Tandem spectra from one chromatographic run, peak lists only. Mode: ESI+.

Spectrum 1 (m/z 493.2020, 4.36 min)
405.2487 8
359.0202 11
281.1442 13
280.1699 8
270.0413 7
269.0414 100
261.1306 7
231.1067 9
211.9802 12
149.0253 17

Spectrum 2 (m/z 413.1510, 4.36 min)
396.2736 20
378.3238 22
265.2362 31
252.1300 21
251.1303 100
251.1160 32
184.1311 18
163.0538 19
114.0911 50
100.1153 17

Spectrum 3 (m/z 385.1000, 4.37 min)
306.0816 6
243.0687 7
242.0667 100
241.0543 12
240.0257 16
227.0515 8
199.0739 6
198.0660 6
198.0542 34
127.0723 6

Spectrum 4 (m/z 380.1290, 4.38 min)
297.1255 48
293.1864 79
289.0899 45
267.9057 41
237.1040 39
212.0668 70
201.0930 66
184.0768 100
141.0663 46
112.0868 48

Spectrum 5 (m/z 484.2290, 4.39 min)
427.1104 8
376.2004 14
358.1896 9
263.1882 10
232.1534 21
187.0659 11
173.1389 9
172.1339 100
154.1261 25
127.0406 9

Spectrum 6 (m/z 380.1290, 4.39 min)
319.1501 96
281.1470 84
281.1017 73
277.1561 100
263.1277 81
249.0573 71
184.0710 75
178.0483 74
112.1148 69
112.0873 89

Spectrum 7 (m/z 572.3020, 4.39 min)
509.1928 75
481.2883 93
429.7432 70
349.1023 61
343.2862 82
326.0523 80
317.0439 73
309.0386 100
294.1083 98
251.0746 68

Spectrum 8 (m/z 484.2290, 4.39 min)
484.2311 8
376.1978 11
277.1664 7
262.1859 11
232.1741 9
172.1342 100
154.1324 12
154.1229 16
109.0294 7
91.0600 12

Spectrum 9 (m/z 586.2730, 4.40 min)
569.2532 74
528.0890 74
524.2089 52
481.1528 78
478.2412 62
425.7365 85
415.1729 100
376.0988 58
313.9868 83
268.1069 62

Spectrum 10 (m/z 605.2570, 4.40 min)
547.1606 46
488.1765 35
461.3102 57
404.7285 50
383.1005 65
351.1746 95
340.2618 100
317.1348 54
266.2198 42
264.1252 36

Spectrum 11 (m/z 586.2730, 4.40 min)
547.7436 55
448.5122 100
440.3282 64
438.1708 54
424.9674 49
342.0830 48
311.0972 73
284.2128 90
251.1607 96
241.1125 46

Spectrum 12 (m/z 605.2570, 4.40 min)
504.9950 66
498.3156 100
449.1578 76
446.8320 61
445.7951 82
363.2232 67
302.0761 57
280.1678 67
175.1189 72
133.0869 99

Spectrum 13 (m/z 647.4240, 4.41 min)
631.3506 100
530.2589 45
476.1047 59
435.0832 48
329.1843 71
327.2146 85
261.1325 62
217.0995 72
177.1091 47
133.0842 45

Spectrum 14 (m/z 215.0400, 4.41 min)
181.1009 6
153.0207 6
129.0639 4
123.0995 8
121.0311 100
94.0357 4
93.0396 11
93.0343 28

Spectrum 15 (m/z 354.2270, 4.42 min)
272.1236 18
227.0640 18
227.0547 17
209.0530 20
202.0582 17
193.0913 15
191.1082 17
183.1628 15
112.1220 29
112.1127 100

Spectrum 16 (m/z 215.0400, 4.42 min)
121.0287 100
93.0326 19
65.0392 4

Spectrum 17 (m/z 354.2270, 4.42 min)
272.1433 13
272.1356 8
269.1042 10
253.1401 9
251.1284 10
227.0597 29
195.1902 7
144.0692 7
112.1132 100
70.0667 12

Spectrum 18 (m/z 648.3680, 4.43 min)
631.3503 34
612.2666 34
437.2365 27
383.1873 21
372.0137 21
261.1440 35
261.1276 22
177.1128 31
133.0887 100
99.0509 26

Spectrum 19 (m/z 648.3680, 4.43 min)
632.3547 49
631.3697 67
631.3477 75
611.1785 78
499.3057 100
195.1241 50
177.1112 79
133.0879 60
89.0590 45
87.0513 52

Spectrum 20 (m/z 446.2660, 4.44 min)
428.2769 37
343.9558 33
227.0616 39
224.1699 29
196.9929 33
133.0922 29
133.0837 53
103.0803 32
103.0743 27
89.0615 100

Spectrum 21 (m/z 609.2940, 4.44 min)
544.1772 43
519.8282 48
449.1958 45
380.1409 100
321.1263 45
311.1809 83
295.2086 45
179.1268 45
175.0342 52
129.1065 48

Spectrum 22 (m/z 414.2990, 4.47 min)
396.3224 55
396.1990 56
354.2064 55
302.1799 37
213.1965 100
204.1289 35
166.1317 46
161.1003 58
114.0948 82
100.1118 47

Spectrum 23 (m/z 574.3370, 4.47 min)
556.3322 68
531.7250 41
431.7872 61
404.2243 44
391.2401 52
387.1748 59
318.1232 64
311.1191 48
298.1694 42
173.0881 100

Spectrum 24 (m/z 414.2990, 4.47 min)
396.1935 48
378.3175 100
253.1464 35
251.1219 21
251.0948 27
245.1900 33
230.2224 27
226.0451 22
213.1950 25
114.0903 27

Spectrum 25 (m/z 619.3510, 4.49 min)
619.3500 100
602.2785 18
530.3046 14
385.2012 20
381.7463 18
349.1476 27
316.0775 20
296.0941 20
269.0493 17
232.2394 18

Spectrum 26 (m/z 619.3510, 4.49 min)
597.7329 64
589.3958 58
429.7368 100
341.2007 51
341.1035 50
335.1152 53
334.1825 50
244.9973 46
244.0950 51
199.0715 51

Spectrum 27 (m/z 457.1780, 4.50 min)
439.2289 55
439.1920 100
412.2642 57
311.0192 77
301.1163 50
298.1371 55
282.7676 70
246.1490 75
160.0776 50
152.0690 50

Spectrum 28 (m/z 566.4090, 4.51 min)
566.4169 86
549.4210 37
548.4170 100
485.0987 7
473.1514 11
417.3268 7
415.1130 6
406.1041 9
210.1741 6
132.9949 9

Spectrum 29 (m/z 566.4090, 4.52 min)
566.4036 26
549.4469 16
549.4230 28
548.4196 100
435.3314 25
419.1497 16
341.2625 14
322.2466 25
209.1653 15
182.1338 14

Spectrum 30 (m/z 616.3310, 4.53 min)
608.4011 55
607.3861 46
599.4150 50
583.3647 72
520.7523 100
380.1142 42
343.0858 49
310.1299 57
245.1042 45
131.1206 45

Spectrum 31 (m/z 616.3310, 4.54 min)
581.2821 60
529.0540 79
395.2209 97
366.2004 48
357.1213 40
329.0859 40
250.0856 42
209.1022 100
176.0835 90
114.0610 65

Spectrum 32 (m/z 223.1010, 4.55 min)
196.1117 44
167.0792 40
166.1251 40
143.0813 100
107.0842 38
100.9351 43
97.9755 62
97.9693 73
96.9370 71
93.9726 41

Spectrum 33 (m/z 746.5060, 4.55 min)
746.5164 100
725.6414 2
700.3821 1
660.3203 2
494.0460 2
446.0593 2
397.6569 2
328.9725 1
245.1208 1
223.1041 2

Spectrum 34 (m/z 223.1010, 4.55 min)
177.1455 25
143.1135 23
137.9677 38
122.9551 34
97.9719 100
97.9639 29
96.9857 25
91.0586 27
81.0708 25
79.0564 27

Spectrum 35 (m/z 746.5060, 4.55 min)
736.5564 34
701.8931 35
693.8424 44
666.7892 36
641.2884 37
500.1775 32
475.7197 36
437.0563 43
251.1177 100
229.0940 38

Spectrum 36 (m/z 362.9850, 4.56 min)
321.1363 23
282.1867 28
229.0587 57
229.0440 40
223.1135 19
207.0668 33
205.0910 17
149.0302 36
149.0244 100
100.0789 17

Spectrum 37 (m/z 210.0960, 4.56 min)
208.0973 13
196.1136 14
195.1058 100
165.0670 15
161.0972 16
149.0257 20
141.0725 18
108.0919 14
93.0711 33
86.9662 13

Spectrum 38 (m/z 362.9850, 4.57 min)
318.2157 36
305.1415 30
258.1954 18
242.0814 27
229.0493 33
207.0730 100
203.0764 20
171.0046 28
155.1291 25
149.0253 65

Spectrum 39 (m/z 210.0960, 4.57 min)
196.1103 23
195.1145 23
195.1042 100
194.1022 22
181.1132 15
179.0157 21
155.0862 20
149.0190 15
93.0324 22
82.0686 19

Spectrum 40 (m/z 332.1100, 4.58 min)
259.1223 53
258.1255 29
258.1113 45
257.1080 100
245.1112 22
154.0736 9
154.0641 15
144.0839 8
130.0703 18
130.0626 18

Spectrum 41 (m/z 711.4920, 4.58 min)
711.5009 100
693.4951 10
670.1282 4
666.0997 4
581.3896 4
567.4175 4
489.0923 4
479.2782 5
228.1653 7
210.1536 4

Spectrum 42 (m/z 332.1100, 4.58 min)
260.1276 11
259.1231 78
258.1124 87
257.1101 100
245.1037 9
207.0661 13
171.0904 15
154.0750 7
154.0658 31
130.0659 33

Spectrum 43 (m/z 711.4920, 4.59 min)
693.5115 41
693.4871 35
665.2377 57
580.4136 100
566.4721 39
549.2052 59
487.2285 51
468.3372 71
454.3336 77
196.1812 42

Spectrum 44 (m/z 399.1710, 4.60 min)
382.2145 18
382.1949 20
381.1867 100
341.1577 52
272.8737 10
267.1203 9
251.1090 16
200.1723 11
113.1219 15
112.1124 10

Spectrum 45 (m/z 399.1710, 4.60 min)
381.2098 20
381.1906 100
355.2084 19
341.1641 29
341.1501 23
309.1676 22
273.0671 20
272.0829 39
269.0529 22
100.1150 21

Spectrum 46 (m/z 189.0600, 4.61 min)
174.0704 100
160.0544 37
145.0645 37
133.0664 39
131.0917 27
128.0595 24
127.0611 22
115.0558 21
108.0524 21
107.0505 43

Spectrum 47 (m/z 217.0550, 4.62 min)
171.0803 100
161.0959 56
161.0609 17
160.0533 20
153.0709 23
146.0737 22
133.0643 28
129.0692 22
128.0622 45
107.0514 21

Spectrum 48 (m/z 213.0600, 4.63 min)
198.0660 83
195.0830 70
186.0923 82
185.0927 41
170.0708 63
157.0951 37
157.0665 100
152.0608 61
142.0779 46
128.0649 63

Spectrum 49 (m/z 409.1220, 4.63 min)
392.1914 4
391.2013 4
307.2028 4
262.1381 17
262.1291 6
261.1321 100
225.0987 4
196.0851 5
149.0240 5
127.0809 7

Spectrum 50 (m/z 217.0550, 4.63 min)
174.0684 17
171.0806 100
161.0967 46
153.0715 18
152.0628 18
147.0822 18
146.0739 21
133.0652 29
128.0623 58
107.0499 16

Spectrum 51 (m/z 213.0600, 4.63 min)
198.0690 100
197.0605 43
195.0809 78
186.1035 37
186.0891 42
170.0740 81
165.0712 68
157.0652 54
152.0641 45
129.0700 53

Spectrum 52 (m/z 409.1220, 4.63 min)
336.2282 7
327.0157 13
321.1750 10
321.1516 6
307.1454 8
263.1361 12
262.1414 10
261.1326 100
193.1326 8
151.1042 8

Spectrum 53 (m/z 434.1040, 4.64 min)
315.0548 100
286.0356 19
271.0707 25
271.0592 23
259.0972 28
253.0553 25
231.1102 27
221.0164 15
217.0892 37
173.0971 18

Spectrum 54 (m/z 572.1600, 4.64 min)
547.1703 22
449.1319 15
434.1281 58
315.0550 33
296.0809 100
277.1063 33
259.1083 29
259.0950 43
231.1012 18
217.0890 44

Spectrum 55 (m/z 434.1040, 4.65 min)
315.0535 49
315.0418 30
297.0380 49
296.0783 23
271.0657 98
259.1116 24
259.0933 22
221.0110 25
217.0863 100
135.0784 28

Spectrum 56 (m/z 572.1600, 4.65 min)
548.1943 13
395.0797 13
340.2092 14
315.0625 15
315.0500 15
296.0805 100
278.1204 19
277.1260 16
277.1125 24
259.0997 48

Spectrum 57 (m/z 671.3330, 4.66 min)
640.8655 58
541.8440 58
530.2474 56
491.2387 95
457.9750 97
424.1503 55
372.1258 52
355.2535 53
341.1366 100
312.0751 53

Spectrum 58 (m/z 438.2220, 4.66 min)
338.1235 46
317.1758 38
316.1775 40
309.2174 34
210.1185 34
172.1335 69
144.0470 33
135.0725 38
112.1152 100
107.0533 38

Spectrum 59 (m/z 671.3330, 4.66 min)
662.2140 52
629.4906 65
493.2993 59
479.1177 85
423.0849 50
399.1453 50
380.1278 77
270.1185 61
225.1404 100
186.1478 64

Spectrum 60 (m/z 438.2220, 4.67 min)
438.2163 29
240.0238 33
234.1134 38
226.0797 46
223.0494 30
199.1625 29
187.0609 33
167.1192 33
112.1178 100
112.1099 47

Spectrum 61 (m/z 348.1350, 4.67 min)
331.1180 13
307.1686 14
291.1201 100
231.1240 19
187.0386 14
185.1053 13
167.0662 14
115.1033 15
114.0919 24
112.1105 14

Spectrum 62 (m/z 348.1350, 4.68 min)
330.2097 19
330.1914 20
330.1565 14
291.1216 100
212.1756 22
204.0968 20
189.0454 14
175.1116 15
116.1084 18
112.1129 21

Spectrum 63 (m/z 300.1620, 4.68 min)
212.1631 66
201.0214 82
159.0959 70
159.0059 99
158.0641 66
154.1226 72
128.9939 79
119.0882 85
115.0175 100
112.1172 86

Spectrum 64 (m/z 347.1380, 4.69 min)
307.1540 100
297.1218 48
285.2062 55
249.0824 50
237.1260 74
235.0562 66
211.0661 50
204.1860 50
201.0773 85
179.0661 63

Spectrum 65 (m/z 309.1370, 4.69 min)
292.2248 77
292.1523 45
251.1293 33
250.0778 43
230.1568 31
227.0890 37
200.1526 39
193.0841 33
183.1039 48
122.0791 100

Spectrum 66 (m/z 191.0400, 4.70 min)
145.0644 16
135.0794 11
135.0430 14
131.0536 15
127.0581 36
121.0283 100
117.0746 11
117.0660 10
107.0493 32
91.0540 14

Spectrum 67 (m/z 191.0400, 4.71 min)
147.0197 17
135.0763 18
131.0859 16
127.0542 24
121.0280 100
117.0745 27
107.0523 46
105.0705 23
93.0345 20
91.0534 31

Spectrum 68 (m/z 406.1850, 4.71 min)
365.2110 80
365.1974 100
365.1824 47
362.6702 32
307.1403 31
307.1025 28
263.0616 29
261.0415 31
256.1613 37
247.1437 50

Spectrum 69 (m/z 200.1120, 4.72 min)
186.1258 6
185.1202 54
184.1124 100
157.0907 9
154.0676 5

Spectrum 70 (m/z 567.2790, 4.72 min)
557.8578 100
505.2319 65
444.1422 60
431.2528 58
424.1867 53
366.0030 60
339.1706 64
302.1008 71
292.1686 85
127.0427 51

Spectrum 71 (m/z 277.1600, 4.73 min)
201.0503 17
195.1205 6
178.1054 9
177.1035 100
113.0337 9
95.0239 34

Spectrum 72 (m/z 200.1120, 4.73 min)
186.1233 5
185.1197 68
184.1120 100
172.0751 4
157.0901 11
156.0810 7
154.0650 4

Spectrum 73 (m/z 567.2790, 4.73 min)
551.4511 53
550.2367 57
545.3598 100
503.0924 59
433.2262 34
316.1786 33
307.0523 42
246.1369 58
233.0773 64
210.0847 38

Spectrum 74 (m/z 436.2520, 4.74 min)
377.2021 10
349.2101 10
323.2312 12
322.2639 20
322.2499 100
227.0633 9
134.0619 10
114.0912 10
99.0994 10
84.0510 15

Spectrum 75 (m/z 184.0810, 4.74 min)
182.0993 58
169.0879 100
168.0872 70
168.0766 53
155.0692 18
143.0732 26
141.0663 19
129.0684 33
128.0640 63
127.0570 20

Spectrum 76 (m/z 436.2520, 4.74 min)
419.2141 51
400.2516 40
339.0648 45
332.1273 64
322.2560 87
318.1440 42
298.6743 100
265.1187 39
242.1730 47
133.0315 61

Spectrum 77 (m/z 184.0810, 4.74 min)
182.0980 44
169.0908 52
168.0888 26
168.0811 100
157.0963 24
156.0842 26
141.0696 20
129.0665 35
127.0553 31
84.9635 36

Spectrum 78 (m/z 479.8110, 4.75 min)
449.3227 39
429.2196 64
408.2834 44
407.7990 100
407.7779 59
351.7466 59
351.2491 42
342.7304 68
279.2110 55
114.0930 67

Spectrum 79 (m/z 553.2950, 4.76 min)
544.7948 57
509.1812 100
508.2057 77
389.8248 56
375.2072 61
368.0655 70
363.1501 78
337.2019 62
283.1313 74
234.0283 66

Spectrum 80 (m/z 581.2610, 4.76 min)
572.8878 56
546.1458 74
519.3315 100
519.3131 56
381.0537 98
367.6558 76
349.0466 65
328.1284 85
316.0627 63
214.1236 61

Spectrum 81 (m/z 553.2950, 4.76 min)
518.2774 79
494.5567 90
480.2485 79
377.1587 81
347.1894 86
263.1468 71
255.1640 76
195.1225 90
127.0803 86
71.0512 100

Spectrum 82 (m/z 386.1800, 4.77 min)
287.1041 100
259.1143 35
259.1056 26
225.0738 16
207.0603 19
205.1204 18
175.0896 28
174.0597 33
121.0670 16
114.0548 17

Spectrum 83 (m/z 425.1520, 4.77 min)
425.1560 5
407.2025 6
342.2174 5
264.1292 16
263.1283 100
263.1186 42
243.1202 6
205.0768 5
157.1154 9
114.1050 4

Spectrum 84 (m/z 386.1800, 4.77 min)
337.0543 14
288.1117 44
287.1072 100
259.1038 15
174.0577 23
160.0769 18
156.1504 24
155.0821 15
130.0502 14
114.0611 26

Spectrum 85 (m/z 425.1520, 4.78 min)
425.1495 10
282.0707 6
280.2107 6
264.1337 10
263.1349 74
263.1237 100
239.1660 6
205.0922 15
205.0822 18
161.0999 6

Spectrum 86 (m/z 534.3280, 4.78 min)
435.7421 29
430.1552 34
321.2160 32
215.1241 27
204.1730 29
159.0781 30
147.1148 30
134.0919 30
133.0866 71
89.0612 100

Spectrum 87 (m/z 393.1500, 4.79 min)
393.1515 100
349.1758 20
238.0925 17
233.0635 22
221.1200 18
189.0478 40
169.0904 26
161.1123 20
140.0780 17
100.1118 17

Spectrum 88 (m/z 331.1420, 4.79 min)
295.1061 55
286.1236 51
273.1655 50
249.1584 69
249.1280 69
212.1752 53
160.1013 55
137.0940 99
122.0899 100
111.0818 53

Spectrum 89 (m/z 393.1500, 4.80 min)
393.1474 88
370.1819 27
321.1140 30
277.1018 83
277.0895 29
249.1147 29
213.1439 36
189.0449 100
189.0376 31
145.0144 39

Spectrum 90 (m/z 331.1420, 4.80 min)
271.1619 60
267.1257 84
249.1446 75
227.1418 60
206.0765 76
192.1034 87
169.1101 60
163.0788 100
150.0573 57
135.0890 72

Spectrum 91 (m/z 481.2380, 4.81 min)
481.2397 100
445.2274 30
399.2376 26
396.0868 29
382.1165 26
357.2351 30
353.7561 46
348.0759 45
317.1006 38
289.7303 52

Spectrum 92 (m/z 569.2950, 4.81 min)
560.8599 94
553.3002 55
523.3044 80
483.8485 100
437.6530 82
350.0577 80
348.1655 59
265.1116 49
178.1263 71
128.0764 75

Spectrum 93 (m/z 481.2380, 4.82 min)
463.3317 52
463.2228 43
441.2091 60
424.7915 52
409.2683 100
404.2797 57
301.0561 45
297.1187 43
249.1503 49
212.1730 50

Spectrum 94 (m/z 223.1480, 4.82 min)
217.0554 49
194.0937 23
181.0924 33
167.0723 28
143.1150 38
98.0941 100
97.9773 29
97.9733 64
97.9663 75
81.0709 56

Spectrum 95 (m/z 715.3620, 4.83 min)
634.2676 63
603.3104 71
587.0848 59
569.1493 59
542.1959 100
525.2435 57
516.2690 61
499.1231 55
406.0533 55
160.0819 65

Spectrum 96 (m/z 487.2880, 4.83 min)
301.7226 25
294.7051 18
239.1601 17
211.0759 18
177.1154 18
133.0941 36
133.0871 100
127.0843 17
99.0840 26
89.0620 40

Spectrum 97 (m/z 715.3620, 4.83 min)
715.3603 100
694.7845 19
608.1996 33
596.2499 24
519.3762 17
510.7359 24
468.0760 27
457.2339 17
452.2523 15
434.1777 14

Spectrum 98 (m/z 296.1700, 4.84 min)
215.1282 10
214.1230 100
199.0997 7

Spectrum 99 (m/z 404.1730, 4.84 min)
404.1688 79
363.1776 45
363.1208 51
323.8717 41
323.2316 41
250.1549 76
194.0902 40
149.0193 55
114.0912 100
102.0888 44

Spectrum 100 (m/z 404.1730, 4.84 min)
347.1473 90
327.1466 63
323.1205 79
259.0832 58
257.0707 88
242.1615 100
210.1599 74
205.0994 74
197.1406 84
125.0115 60

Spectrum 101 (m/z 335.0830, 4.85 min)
319.2346 12
307.0880 12
250.1160 19
220.1402 12
199.0739 12
178.1003 18
166.1319 22
164.1542 14
139.0226 25
121.0331 100

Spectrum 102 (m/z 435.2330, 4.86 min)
388.1934 33
385.2095 100
309.9693 42
260.1164 33
218.1971 47
197.1298 35
185.0995 42
179.1136 41
137.0383 34
128.0702 37

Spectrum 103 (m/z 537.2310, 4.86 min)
505.8744 77
485.6570 83
479.2552 100
465.3303 73
464.8320 68
409.2742 85
408.7941 97
286.7019 69
244.0714 76
121.0679 77

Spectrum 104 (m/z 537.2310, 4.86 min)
477.1861 68
464.8395 100
464.8230 69
439.1805 45
438.0157 47
408.8073 42
363.2449 82
226.1828 47
226.1356 62
87.0498 54

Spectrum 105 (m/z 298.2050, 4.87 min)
216.1692 5
199.1506 8
198.1503 60
180.1396 100
160.1141 5
152.1463 7
145.1037 11
135.1154 5
121.0996 5
98.0263 5

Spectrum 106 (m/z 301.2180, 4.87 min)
227.2151 10
222.0827 8
219.1478 11
210.1920 100
210.1814 82
207.1100 12
165.0919 9
121.1066 8
100.0805 14
81.0732 14

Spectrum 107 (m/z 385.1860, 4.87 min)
358.2729 10
310.0644 16
304.1386 18
303.1391 100
303.1091 9
285.1281 14
229.1042 21
211.0983 29
211.0901 89
153.1016 10

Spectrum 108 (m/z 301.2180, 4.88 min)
263.0390 10
261.1112 18
219.1458 16
211.1901 17
210.1864 100
176.1141 12
171.0126 11
132.0497 10
114.0885 10
100.0769 19

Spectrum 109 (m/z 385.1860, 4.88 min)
385.1816 16
357.2684 14
327.1900 12
303.1402 100
229.0957 15
211.0984 21
211.0880 73
181.0539 14
143.0862 17
114.0934 19

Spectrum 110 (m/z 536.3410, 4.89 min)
495.2912 39
464.8251 100
464.3256 46
407.8000 57
342.7376 47
279.1944 62
244.2204 47
227.1803 45
193.0523 41
114.0931 71

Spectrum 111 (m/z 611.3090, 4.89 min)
596.4216 52
514.2786 45
469.3222 68
446.2386 49
442.0517 45
407.9806 47
357.0884 45
350.2603 62
283.0937 100
241.1596 89

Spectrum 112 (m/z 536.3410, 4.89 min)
464.8505 21
464.8354 46
464.3699 33
464.3411 100
408.2921 42
407.8188 40
407.7973 62
398.2158 21
351.2597 27
279.2085 20

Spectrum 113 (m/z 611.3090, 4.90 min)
577.2217 55
571.0302 98
553.3240 85
548.2298 96
389.1186 100
381.1330 55
329.1241 64
306.0946 53
199.0773 55
182.0855 91

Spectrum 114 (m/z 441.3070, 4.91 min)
369.0324 28
314.2804 25
298.1604 25
276.7250 22
264.1808 32
210.1502 41
131.1185 21
114.0959 100
114.0891 61
100.1089 27

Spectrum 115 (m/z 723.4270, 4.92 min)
606.9070 8
456.7692 7
288.0301 8
266.1689 10
221.1465 14
177.1166 33
133.0866 100
131.0760 10
131.0686 10
89.0589 39

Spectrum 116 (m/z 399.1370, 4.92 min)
381.2830 80
380.2887 45
377.1932 53
289.1359 43
272.1692 59
271.1171 44
269.9182 43
257.1617 43
205.0077 47
195.0946 100

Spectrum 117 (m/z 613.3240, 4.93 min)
585.2191 100
570.2698 65
531.2090 82
515.1088 90
502.8263 79
453.2101 65
349.1837 86
335.0875 69
237.0895 63
156.1056 100

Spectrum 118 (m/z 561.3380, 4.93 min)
502.8150 39
499.1905 38
496.3527 49
268.2150 43
213.1433 41
177.1142 41
133.0836 100
113.1039 38
103.0778 78
103.0475 45

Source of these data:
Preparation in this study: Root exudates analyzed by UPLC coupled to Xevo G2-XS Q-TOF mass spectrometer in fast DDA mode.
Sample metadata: run type: pooled QC
Project: CoverCrop RootExudates LCMS/MS DDA
